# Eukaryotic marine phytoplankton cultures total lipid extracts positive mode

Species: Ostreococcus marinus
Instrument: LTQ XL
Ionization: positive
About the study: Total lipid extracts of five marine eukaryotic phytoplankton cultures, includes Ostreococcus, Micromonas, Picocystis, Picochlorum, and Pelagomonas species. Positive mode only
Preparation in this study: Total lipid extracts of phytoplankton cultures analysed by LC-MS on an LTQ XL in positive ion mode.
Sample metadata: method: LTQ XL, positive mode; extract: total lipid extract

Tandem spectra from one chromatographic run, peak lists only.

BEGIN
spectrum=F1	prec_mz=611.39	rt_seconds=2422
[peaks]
175.007 0.04,
243.180 0.03,
261.249 0.04,
303.160 0.09,
323.183 0.02,
341.269 0.08,
359.218 1.00,
360.217 0.16,
361.215 0.13,
379.324 0.03
END

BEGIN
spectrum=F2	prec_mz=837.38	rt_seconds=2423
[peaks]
303.258 0.03,
341.247 0.03,
359.212 0.38,
360.240 0.10,
361.220 0.04,
377.232 0.02,
379.284 0.02,
635.433 1.00,
636.420 0.44,
637.469 0.21,
649.447 0.04,
773.243 0.19,
774.273 0.06,
775.303 0.03,
818.541 0.02
END

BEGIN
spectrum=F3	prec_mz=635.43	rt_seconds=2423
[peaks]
175.135 0.02,
205.148 0.02,
243.260 0.03,
261.245 0.03,
303.304 0.07,
331.339 0.02,
341.231 0.09,
342.296 0.03,
359.220 1.00,
360.300 0.14,
361.264 0.12,
362.289 0.03,
377.245 0.02
END

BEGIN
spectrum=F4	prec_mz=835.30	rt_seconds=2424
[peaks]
303.300 0.03,
341.315 0.03,
359.244 0.35,
361.260 0.02,
633.352 0.04,
635.416 1.00,
636.406 0.02,
649.421 0.03,
772.537 0.04,
773.296 0.12,
815.313 0.03,
816.393 0.02,
817.387 0.04
END

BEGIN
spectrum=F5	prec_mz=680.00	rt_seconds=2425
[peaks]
201.094 0.13,
319.377 0.09,
471.319 0.08,
479.241 0.44,
480.268 0.12,
481.389 0.13,
484.519 0.11,
538.497 0.08,
539.619 0.09,
542.689 0.15,
543.699 0.09,
544.822 0.22,
551.942 0.12,
567.363 0.10,
605.316 0.09,
612.581 0.12,
620.889 0.36,
622.194 0.19,
623.220 0.56,
624.422 0.12,
632.668 0.14,
633.854 0.20,
634.707 0.09,
635.326 0.09,
640.678 0.10,
644.724 0.19,
647.240 0.12,
648.178 0.14,
649.493 0.09,
650.992 0.09,
652.322 0.12,
655.926 0.10,
660.583 0.59,
661.419 0.92,
662.349 0.76,
663.417 1.00
END

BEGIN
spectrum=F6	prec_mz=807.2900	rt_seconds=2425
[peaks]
303.278 0.02,
341.329 0.03,
359.204 0.36,
361.248 0.04,
605.371 0.04,
607.356 1.00,
621.391 0.05,
744.535 0.05,
745.320 0.15,
788.523 0.04,
789.386 0.11
END

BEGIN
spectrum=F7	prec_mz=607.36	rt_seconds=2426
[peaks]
175.080 0.03,
261.242 0.03,
303.152 0.08,
305.184 0.03,
341.298 0.11,
359.212 1.00,
361.305 0.14
END

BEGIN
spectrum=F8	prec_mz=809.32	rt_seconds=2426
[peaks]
303.237 0.04,
341.196 0.06,
359.241 0.61,
360.279 0.21,
361.276 0.08,
362.301 0.03,
373.296 0.02,
379.339 0.04,
537.612 0.03,
607.371 0.68,
608.389 1.00,
609.373 0.98,
610.413 0.05,
621.411 0.02,
622.376 0.05,
623.448 0.04,
745.479 0.10,
746.311 0.23,
747.358 0.14,
789.553 0.02,
790.344 0.14,
791.354 0.22
END

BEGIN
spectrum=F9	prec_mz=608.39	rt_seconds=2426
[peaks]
175.040 0.02,
243.238 0.03,
261.094 0.04,
303.270 0.08,
305.221 0.03,
341.241 0.08,
342.253 0.02,
359.163 1.00,
360.290 0.22,
361.297 0.15,
362.301 0.04
END

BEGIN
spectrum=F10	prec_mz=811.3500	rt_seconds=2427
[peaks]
303.191 0.03,
341.205 0.05,
359.217 0.54,
360.214 0.08,
361.254 0.05,
373.303 0.02,
537.504 0.03,
607.395 0.06,
608.596 0.09,
609.394 0.45,
610.451 0.27,
611.420 1.00,
623.501 0.02,
625.405 0.04,
747.316 0.09,
748.427 0.08,
749.287 0.12,
791.260 0.05,
792.324 0.10,
793.363 0.07,
809.538 0.03
END

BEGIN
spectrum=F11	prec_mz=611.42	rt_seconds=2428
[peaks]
175.087 0.03,
243.200 0.02,
261.254 0.03,
303.275 0.09,
304.240 0.03,
305.272 0.03,
341.274 0.09,
359.242 1.00,
360.242 0.18,
361.273 0.11,
362.313 0.03,
379.181 0.04
END

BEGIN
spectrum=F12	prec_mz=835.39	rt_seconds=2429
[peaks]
303.254 0.02,
341.260 0.04,
359.197 0.34,
360.308 0.04,
361.284 0.02,
635.423 1.00,
636.496 0.15,
649.525 0.03,
650.546 0.02,
772.304 0.02,
773.259 0.12,
816.387 0.02,
817.373 0.05
END

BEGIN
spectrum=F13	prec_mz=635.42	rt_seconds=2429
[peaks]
243.161 0.02,
261.206 0.03,
303.243 0.10,
341.218 0.13,
343.198 0.02,
359.226 1.00,
360.152 0.08,
361.255 0.19,
377.247 0.02
END

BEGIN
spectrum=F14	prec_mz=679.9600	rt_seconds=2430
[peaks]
201.030 0.14,
249.131 0.10,
319.324 0.12,
337.279 0.10,
413.090 0.13,
441.330 0.08,
479.335 1.00,
480.409 0.25,
481.348 0.16,
505.314 0.15,
540.824 0.16,
542.486 0.15,
562.540 0.09,
567.227 0.18,
577.289 0.11,
590.958 0.12,
592.983 0.10,
605.196 0.11,
606.362 0.09,
610.449 0.10,
620.122 0.12,
620.759 0.20,
621.417 0.08,
623.147 0.59,
626.715 0.08,
632.838 0.16,
634.788 0.09,
641.667 0.08,
644.276 0.08,
646.340 0.08,
651.696 0.08,
660.383 0.20,
661.398 0.98,
662.390 0.60,
663.426 0.70,
670.963 0.17
END

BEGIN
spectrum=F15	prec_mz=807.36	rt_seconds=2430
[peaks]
303.273 0.03,
341.301 0.03,
359.199 0.37,
360.227 0.03,
361.236 0.03,
607.317 1.00,
608.375 0.14,
621.377 0.04,
744.296 0.03,
745.316 0.18,
788.383 0.04,
789.378 0.11
END

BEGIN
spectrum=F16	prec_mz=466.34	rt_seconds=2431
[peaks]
143.973 0.11,
147.134 0.03,
161.941 0.03,
171.088 0.02,
189.191 0.02,
200.122 0.03,
218.102 0.02,
236.093 1.00,
237.142 0.13,
290.142 0.02,
305.144 0.06,
330.936 0.03,
345.199 0.06,
354.261 0.09,
398.838 0.02,
407.363 0.02,
448.278 0.97,
449.345 0.28
END

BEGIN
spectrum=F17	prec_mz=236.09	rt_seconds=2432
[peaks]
75.008 0.06,
85.115 0.11,
87.078 0.14,
100.076 0.39,
103.035 0.05,
128.990 0.25,
144.076 1.00,
145.139 0.14,
159.123 0.26,
177.074 0.06
END

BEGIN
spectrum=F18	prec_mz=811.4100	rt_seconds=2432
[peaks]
303.203 0.03,
341.154 0.04,
359.239 0.42,
360.199 0.07,
361.311 0.04,
379.314 0.02,
537.431 0.02,
607.399 0.03,
608.421 0.05,
609.395 0.26,
610.399 0.28,
611.392 1.00,
612.536 0.04,
625.476 0.03,
747.350 0.05,
748.330 0.07,
749.281 0.15,
792.395 0.06,
793.389 0.06,
809.525 0.02
END

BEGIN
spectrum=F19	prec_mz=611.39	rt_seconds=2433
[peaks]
261.207 0.04,
303.271 0.10,
323.344 0.02,
341.241 0.10,
359.193 1.00,
360.276 0.18,
361.284 0.11,
362.393 0.02
END

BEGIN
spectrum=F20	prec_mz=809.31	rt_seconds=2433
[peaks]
303.167 0.03,
341.300 0.04,
359.208 0.45,
360.244 0.10,
361.234 0.05,
379.354 0.02,
607.387 1.00,
608.364 0.43,
609.459 0.37,
621.406 0.05,
745.269 0.20,
746.300 0.08,
747.279 0.05,
789.302 0.04,
790.325 0.05,
791.309 0.05
END

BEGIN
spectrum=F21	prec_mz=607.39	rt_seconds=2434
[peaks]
175.130 0.03,
243.166 0.02,
261.092 0.03,
303.306 0.08,
305.322 0.02,
319.206 0.02,
341.202 0.10,
359.204 1.00,
360.324 0.12,
361.307 0.13,
362.377 0.03
END

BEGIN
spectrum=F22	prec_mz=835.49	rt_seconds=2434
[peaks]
303.166 0.03,
341.219 0.04,
359.221 0.36,
360.265 0.06,
361.314 0.02,
377.305 0.03,
635.377 1.00,
636.500 0.29,
649.507 0.03,
772.431 0.04,
773.274 0.13,
774.299 0.04,
816.374 0.02,
817.361 0.03
END

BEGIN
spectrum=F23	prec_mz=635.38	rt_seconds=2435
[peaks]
205.131 0.03,
243.161 0.03,
261.295 0.04,
303.278 0.10,
319.275 0.02,
341.205 0.10,
359.217 1.00,
360.238 0.09,
361.327 0.15,
377.182 0.03
END

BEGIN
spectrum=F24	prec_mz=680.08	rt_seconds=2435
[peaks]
201.000 0.08,
309.037 0.03,
319.152 0.03,
393.471 0.03,
479.285 0.35,
480.303 0.15,
481.356 0.21,
485.055 0.03,
529.355 0.04,
542.890 0.10,
544.541 0.07,
546.139 0.05,
594.506 0.04,
610.891 0.05,
611.748 0.03,
617.371 0.03,
619.262 0.05,
620.342 0.05,
621.328 0.04,
622.588 0.10,
623.331 0.12,
624.444 0.06,
632.710 0.09,
633.615 0.04,
634.814 0.04,
636.065 0.06,
642.460 0.04,
643.556 0.06,
656.884 0.03,
659.414 0.03,
660.799 0.18,
661.478 0.35,
662.549 0.30,
663.314 1.00,
663.978 0.05,
678.495 0.08
END

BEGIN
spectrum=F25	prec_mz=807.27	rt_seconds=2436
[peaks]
303.283 0.02,
341.222 0.03,
359.223 0.35,
361.310 0.03,
605.319 0.03,
607.359 1.00,
621.442 0.04,
744.448 0.04,
745.281 0.13,
788.395 0.03,
789.340 0.09
END

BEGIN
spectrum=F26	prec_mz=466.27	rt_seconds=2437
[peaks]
144.123 0.11,
147.046 0.02,
157.014 0.02,
162.187 0.02,
171.062 0.03,
200.146 0.02,
213.168 0.02,
236.059 1.00,
237.123 0.09,
290.215 0.03,
305.186 0.05,
345.247 0.06,
354.179 0.08,
396.657 0.02,
407.031 0.02,
421.208 0.03,
447.099 0.02,
448.288 0.91,
449.236 0.23
END

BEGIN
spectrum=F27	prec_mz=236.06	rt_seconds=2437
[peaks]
75.104 0.11,
83.013 0.02,
84.999 0.10,
86.939 0.11,
100.056 0.36,
102.948 0.11,
104.927 0.05,
114.953 0.03,
129.096 0.10,
140.855 0.03,
144.066 1.00,
145.047 0.10,
159.162 0.02,
177.132 0.03
END

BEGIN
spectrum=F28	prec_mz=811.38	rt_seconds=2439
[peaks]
303.192 0.04,
341.219 0.05,
359.237 0.56,
360.206 0.11,
361.213 0.07,
537.470 0.04,
538.540 0.02,
607.395 0.03,
608.458 0.10,
609.474 0.43,
610.579 0.43,
611.423 1.00,
612.568 0.05,
625.455 0.04,
747.218 0.10,
748.458 0.10,
749.288 0.14,
792.322 0.09,
793.332 0.07,
809.614 0.02
END

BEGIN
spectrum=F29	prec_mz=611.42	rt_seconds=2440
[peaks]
175.102 0.03,
205.120 0.02,
243.201 0.02,
261.145 0.03,
303.156 0.10,
305.350 0.03,
319.286 0.03,
341.272 0.06,
342.369 0.02,
359.198 1.00,
360.258 0.20,
361.324 0.13,
362.306 0.04,
377.319 0.02,
379.217 0.03
END

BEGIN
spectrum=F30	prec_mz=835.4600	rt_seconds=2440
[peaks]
303.199 0.03,
341.197 0.03,
359.217 0.37,
360.221 0.05,
361.240 0.03,
635.362 1.00,
636.403 0.23,
649.354 0.04,
772.720 0.04,
773.368 0.11,
774.314 0.03,
816.471 0.02,
817.446 0.02
END

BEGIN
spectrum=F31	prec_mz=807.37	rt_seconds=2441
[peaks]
341.308 0.03,
359.204 0.36,
360.335 0.03,
361.375 0.03,
606.431 0.03,
607.385 1.00,
608.441 0.10,
621.432 0.03,
744.408 0.02,
745.310 0.14,
788.411 0.03,
789.329 0.09
END

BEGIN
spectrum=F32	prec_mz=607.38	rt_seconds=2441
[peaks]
175.125 0.03,
179.155 0.02,
205.250 0.02,
243.169 0.03,
261.219 0.02,
285.194 0.02,
303.186 0.11,
305.178 0.04,
319.226 0.02,
341.255 0.08,
359.211 1.00,
360.347 0.03,
361.333 0.17,
379.281 0.02
END

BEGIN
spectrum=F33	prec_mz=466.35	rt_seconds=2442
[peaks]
142.984 0.02,
144.011 0.11,
145.071 0.02,
147.082 0.03,
157.122 0.02,
171.195 0.02,
213.206 0.03,
218.067 0.02,
236.083 1.00,
237.111 0.11,
305.262 0.04,
345.268 0.04,
354.258 0.10,
406.886 0.03,
410.182 0.02,
448.224 0.83,
449.334 0.24
END

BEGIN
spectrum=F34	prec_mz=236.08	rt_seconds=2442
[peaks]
72.930 0.04,
84.949 0.12,
86.936 0.08,
100.116 0.46,
102.984 0.06,
129.044 0.08,
144.071 1.00,
158.920 0.05,
176.806 0.03
END

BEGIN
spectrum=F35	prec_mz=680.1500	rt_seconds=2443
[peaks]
200.947 0.05,
249.035 0.04,
479.310 0.44,
480.362 0.22,
481.299 0.47,
506.441 0.02,
541.428 0.03,
542.697 0.06,
544.777 0.06,
547.029 0.03,
567.261 0.03,
587.085 0.04,
607.516 0.03,
610.731 0.03,
612.740 0.02,
617.353 0.05,
620.877 0.03,
621.764 0.04,
622.993 0.17,
624.302 0.04,
629.250 0.03,
630.512 0.05,
632.983 0.05,
634.127 0.02,
635.308 0.07,
636.414 0.03,
642.800 0.04,
644.009 0.04,
648.332 0.02,
649.389 0.03,
660.400 0.14,
661.375 0.33,
662.524 0.31,
663.392 1.00,
664.399 0.03,
678.470 0.08
END

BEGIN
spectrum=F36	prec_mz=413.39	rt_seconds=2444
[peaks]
170.992 0.09,
188.978 0.10,
301.091 1.00,
302.078 0.17,
314.248 0.02,
344.930 0.03,
352.948 0.02,
395.273 0.03
END

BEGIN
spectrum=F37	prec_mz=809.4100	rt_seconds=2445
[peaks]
341.295 0.03,
342.297 0.02,
359.219 0.42,
360.248 0.21,
361.255 0.06,
362.296 0.02,
607.391 0.32,
608.377 1.00,
609.384 0.73,
610.527 0.02,
622.395 0.04,
623.436 0.02,
745.531 0.06,
746.313 0.18,
747.235 0.11,
790.298 0.10,
791.336 0.12
END

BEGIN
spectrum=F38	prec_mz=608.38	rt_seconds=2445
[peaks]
175.107 0.03,
243.275 0.03,
261.196 0.04,
303.163 0.13,
304.240 0.06,
305.323 0.06,
320.297 0.02,
323.335 0.02,
331.310 0.03,
341.286 0.06,
342.290 0.02,
343.345 0.03,
359.161 1.00,
360.217 0.66,
361.272 0.18,
362.372 0.12
END

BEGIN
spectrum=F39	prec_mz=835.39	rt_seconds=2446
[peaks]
303.255 0.02,
341.313 0.03,
359.258 0.37,
360.248 0.04,
361.371 0.02,
635.361 1.00,
636.441 0.22,
649.426 0.03,
773.234 0.15,
774.217 0.03,
817.386 0.04
END

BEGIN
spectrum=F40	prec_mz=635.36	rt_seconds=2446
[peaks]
175.177 0.02,
261.210 0.04,
303.239 0.04,
305.342 0.02,
323.286 0.03,
331.396 0.03,
341.287 0.11,
359.171 1.00,
360.277 0.07,
361.284 0.13,
377.301 0.02
END
